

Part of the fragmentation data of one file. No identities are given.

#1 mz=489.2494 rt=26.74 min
<peaks>
[83.9973,35]
[101.0588,243]
[175.0832,31]
[291.1376,151]
[309.1484,230]
[310.1548,59]
[423.2169,103]
[429.2228,109]
[453.2274,82]
[471.2412,139]
[472.2429,44]
[489.2495,999]
</peaks>
